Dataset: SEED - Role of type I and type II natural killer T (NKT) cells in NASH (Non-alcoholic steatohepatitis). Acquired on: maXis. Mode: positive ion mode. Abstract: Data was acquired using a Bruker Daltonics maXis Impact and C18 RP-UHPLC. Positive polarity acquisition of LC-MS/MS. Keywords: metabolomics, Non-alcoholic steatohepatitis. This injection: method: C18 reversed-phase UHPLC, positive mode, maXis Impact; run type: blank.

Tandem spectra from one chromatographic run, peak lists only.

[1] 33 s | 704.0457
602.0228 ... 14
644.0117 ... 100
645.0178 ... 15

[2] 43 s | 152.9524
86.9942 ... 6
116.9311 ... 58
134.9418 ... 100
152.9533 ... 64

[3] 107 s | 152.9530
116.9319 ... 59
134.9420 ... 100
135.9430 ... 12
142.9829 ... 8
152.9529 ... 52

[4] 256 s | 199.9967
106.9919 ... 7
120.9545 ... 5
122.9492 ... 11
134.9447 ... 4
138.9633 ... 10
140.9597 ... 41
150.9544 ... 11
156.9707 ... 25
158.9708 ... 52
168.9648 ... 10
174.9753 ... 40
176.9806 ... 100
178.9809 ... 6
194.9923 ... 18

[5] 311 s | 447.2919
350.8727 ... 6
364.8586 ... 6
368.8929 ... 8
445.2777 ... 76
447.2916 ... 100

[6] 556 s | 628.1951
73.0477 ... 12
149.0454 ... 6
167.0554 ... 10
223.0635 ... 65
224.0653 ... 13
225.0444 ... 21
226.0422 ... 6
266.9998 ... 15
281.0499 ... 19
285.0095 ... 34
286.0074 ... 11
287.0095 ... 6
297.0840 ... 8
299.0630 ... 53
300.0638 ... 12
301.0584 ... 9
341.0163 ... 8
355.0701 ... 100
356.0711 ... 38
357.0672 ... 23
359.0291 ... 26
360.0281 ... 9
361.0280 ... 6
371.1024 ... 24
372.1044 ... 8
373.0845 ... 6
429.0835 ... 9
430.0938 ... 6

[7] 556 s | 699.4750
117.0908 ... 7
223.0624 ... 5
699.4783 ... 100

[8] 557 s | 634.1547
223.0619 ... 27
224.0627 ... 14
225.0443 ... 14
226.9521 ... 8
227.0403 ... 12
285.0050 ... 8
286.0068 ... 9
287.0106 ... 14
300.0608 ... 15
301.0544 ... 14
302.0655 ... 27
344.0191 ... 8
355.0708 ... 10
356.0694 ... 14
357.0648 ... 28
358.0725 ... 42
360.0173 ... 10
361.0238 ... 9
362.0279 ... 10
631.4498 ... 10
634.1513 ... 100

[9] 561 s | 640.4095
87.0449 ... 18
283.2665 ... 3
311.2885 ... 3
617.3990 ... 6
617.9141 ... 4
640.4111 ... 100

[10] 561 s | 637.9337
87.0442 ... 100
184.8888 ... 26
203.1284 ... 49
617.4175 ... 40
617.9080 ... 30
635.1411 ... 48
636.1514 ... 42

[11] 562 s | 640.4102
87.0450 ... 12
255.1580 ... 4
283.2668 ... 4
311.2947 ... 4
617.4104 ... 7
617.9052 ... 7
640.4124 ... 100

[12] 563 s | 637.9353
87.0444 ... 100
200.1222 ... 33
311.2974 ... 20
617.4084 ... 38
617.9086 ... 36
635.1475 ... 62

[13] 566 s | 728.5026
117.0929 ... 4
175.1318 ... 9
311.2909 ... 4
728.4985 ... 100

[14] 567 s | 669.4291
87.0432 ... 7
203.1275 ... 3
646.4249 ... 5
646.9344 ... 4
669.4334 ... 100

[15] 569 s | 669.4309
87.0441 ... 13
311.2985 ... 2
417.2437 ... 2
646.4313 ... 5
646.9329 ... 4
669.4314 ... 100

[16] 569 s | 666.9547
87.0447 ... 100
117.0912 ... 22
646.4172 ... 29
646.9234 ... 22

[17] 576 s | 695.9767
87.0445 ... 100
145.0840 ... 30
675.4462 ... 40

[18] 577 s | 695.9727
87.0444 ... 100
158.9630 ... 14
203.1259 ... 16
675.9488 ... 14

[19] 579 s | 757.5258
117.0920 ... 12
175.1358 ... 5
757.5203 ... 100

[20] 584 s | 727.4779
87.0439 ... 8
203.1263 ... 6
226.9517 ... 5
727.4722 ... 100

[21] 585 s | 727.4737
87.0455 ... 10
203.1315 ... 3
341.1950 ... 2
704.4741 ... 2
704.9452 ... 2
705.4759 ... 3
727.4743 ... 100

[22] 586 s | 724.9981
87.0450 ... 100
203.1288 ... 31
704.9788 ... 52
721.4694 ... 21

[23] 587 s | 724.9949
81.0328 ... 19
87.0453 ... 100
145.0853 ... 17
203.1280 ... 31
341.1956 ... 30
704.4692 ... 36
704.9702 ... 23

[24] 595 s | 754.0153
87.0457 ... 100
145.0860 ... 18
203.1299 ... 23
261.1709 ... 17
417.2469 ... 13
733.5038 ... 14
751.5230 ... 13

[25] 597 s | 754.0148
87.0448 ... 100
145.0856 ... 13
157.1218 ... 13
184.8880 ... 16
200.1228 ... 20
203.1278 ... 37
261.1694 ... 16
733.5032 ... 30
751.4844 ... 14

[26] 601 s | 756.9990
87.0444 ... 11
756.9991 ... 100

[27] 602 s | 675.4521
107.9694 ... 6
157.1240 ... 10
184.8924 ... 9
675.4518 ... 100

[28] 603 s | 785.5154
81.0316 ... 2
87.0454 ... 15
200.1222 ... 3
203.1287 ... 3
261.1730 ... 3
341.1929 ... 2
783.5169 ... 2
783.5551 ... 4
785.5156 ... 100

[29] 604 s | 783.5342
87.0451 ... 100
200.1218 ... 20
203.1286 ... 48
261.1721 ... 19
762.5186 ... 18

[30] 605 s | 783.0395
87.0442 ... 100
117.0930 ... 18
200.1200 ... 19
203.1282 ... 28
229.1426 ... 12
355.0688 ... 11
649.4122 ... 11
763.0203 ... 15
781.1850 ... 33
783.0303 ... 14

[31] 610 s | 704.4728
215.1626 ... 4
704.4714 ... 100

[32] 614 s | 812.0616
87.0456 ... 100
157.1230 ... 21
203.1264 ... 40
261.1718 ... 26

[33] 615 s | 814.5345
87.0448 ... 23
88.0482 ... 3
157.1227 ... 3
200.1251 ... 4
203.1286 ... 8
573.3567 ... 2
793.0409 ... 2
814.5381 ... 100

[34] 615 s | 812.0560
87.0445 ... 100
200.1257 ... 20
203.1281 ... 24
233.1750 ... 14
261.1703 ... 20
319.2122 ... 21
791.5388 ... 16

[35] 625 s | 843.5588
87.0443 ... 13
200.1232 ... 3
203.1277 ... 6
261.1708 ... 4
841.2346 ... 3
841.5878 ... 5
843.5589 ... 100

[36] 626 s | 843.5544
87.0450 ... 12
203.1280 ... 6
417.2442 ... 3
821.0599 ... 3
841.2502 ... 3
843.5602 ... 100

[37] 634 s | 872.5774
87.0443 ... 19
203.1320 ... 6
226.9484 ... 6
261.1698 ... 7
872.5771 ... 100

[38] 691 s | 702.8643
90.9770 ... 8
158.9646 ... 24
226.9519 ... 100
294.9399 ... 11
362.9254 ... 15
430.9131 ... 6
699.4473 ... 6
699.9821 ... 4

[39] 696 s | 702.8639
90.9763 ... 16
158.9659 ... 37
162.9998 ... 8
226.9512 ... 100
227.9558 ... 10
294.9391 ... 10
298.9719 ... 9
362.9261 ... 22
430.9165 ... 7
699.4633 ... 5

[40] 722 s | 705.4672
87.0446 ... 9
90.9766 ... 14
145.0857 ... 5
158.9633 ... 30
162.9981 ... 7
203.1294 ... 10
226.9521 ... 100
227.9521 ... 5
294.9417 ... 9
298.9702 ... 8
362.9254 ... 11
705.4672 ... 70
